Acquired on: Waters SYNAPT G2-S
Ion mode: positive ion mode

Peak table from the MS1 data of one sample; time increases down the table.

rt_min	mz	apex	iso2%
18.86	1098.284	4.8e2	-
18.86	236.057	3.9e2	-
18.87	762.205	8.7e2	-
18.87	713.049	8.4e2	-
18.87	1172.313	7.8e2	-
18.87	910.231	7.5e2	-
18.87	1170.326	5.7e2	-
18.87	1132.281	4.6e2	-
18.88	1196.064	7.3e2	-
18.88	1057.257	4.4e2	-
18.88	550.618	7.4e2	-
18.89	336.095	4.6e2	-
18.91	711.056	4.5e2	-
18.92	762.196	8.7e2	-
18.92	715.048	7.6e2	-
18.92	505.035	3.6e2	-
18.92	1192.065	6.1e2	-
18.92	712.052	4.0e2	-
18.94	230.243	4.0e2	-
18.94	717.045	3.9e2	-
18.94	800.229	8.1e2	-
18.94	340.040	5.3e2	-
18.94	817.087	3.6e2	-
18.95	714.049	4.5e2	-
18.96	182.186	4.3e2	-
18.96	820.082	4.0e2	-
18.96	660.053	3.7e2	-
18.97	711.051	6.1e2	-
18.97	603.052	5.0e2	-
18.97	609.043	4.5e2	-
18.97	1190.079	3.9e2	-
18.97	503.042	7.7e2	-
18.97	713.054	6.1e2	-
18.97	355.061	4.3e2	-
18.98	393.041	5.8e2	-
18.98	258.274	4.5e2	-
18.98	1058.269	6.9e2	-
18.99	1172.323	5.7e2	-
19.00	1169.321	8.2e2	-
19.00	910.235	6.4e2	-
19.00	1132.288	5.2e2	-
19.00	1099.284	3.9e2	-
19.00	658.051	3.9e2	-
19.00	415.027	3.6e2	-
19.00	1025.280	6.6e2	-
19.00	614.168	5.4e2	-
19.01	487.494	6.5e2	-
19.01	836.221	6.3e2	-
19.01	689.180	4.8e2	-
19.01	984.251	6.1e2	-
19.01	817.084	4.5e2	-
19.06	711.047	3.8e2	-
19.09	1196.056	6.9e2	-
19.09	161.048	3.6e2	-
19.09	1198.054	3.9e2	-
19.09	909.244	8.1e2	-
19.09	1095.309	6.9e2	-
19.09	877.242	5.1e2	-
19.10	1132.294	4.2e2	-
19.11	450.040	5.9e2	-
19.11	688.174	4.5e2	-
19.12	983.260	8.9e2	-
19.12	950.248	5.8e2	-
19.13	355.059	4.8e2	-
19.14	1128.302	4.3e2	-
19.14	712.045	4.1e2	-
19.15	835.228	7.3e2	-
19.15	1130.309	4.9e2	-
19.15	877.238	4.2e2	-
19.17	1170.327	7.2e2	-
19.17	1098.304	6.4e2	-
19.17	336.091	6.0e2	-
19.17	950.275	4.6e2	-
19.17	395.036	3.7e2	-
19.21	1173.318	5.4e2	-
19.21	362.361	4.4e2	-
19.21	551.621	4.1e2	-
19.23	552.048	6.0e2	-
19.23	336.046	4.3e2	-
19.23	799.222	7.7e2	-
19.23	1192.069	5.7e2	-
19.23	336.094	5.4e2	-
19.28	1198.059	4.3e2	-
19.28	442.049	6.6e2	-
19.29	802.227	4.5e2	-
19.29	237.022	3.8e2	-
19.30	1170.322	7.6e2	-
19.30	445.044	4.0e2	-
19.30	539.148	3.6e2	-
19.30	161.043	5.5e2	-
19.30	115.019	5.4e2	-
19.30	141.035	4.2e2	-
19.30	113.003	3.7e2	-
19.32	614.162	5.4e2	-
19.32	1099.303	5.1e2	-
19.33	877.244	5.3e2	-
19.33	609.049	4.1e2	-
19.33	1172.329	3.9e2	-
19.33	129.034	4.8e2	-
19.33	1172.299	4.7e2	-
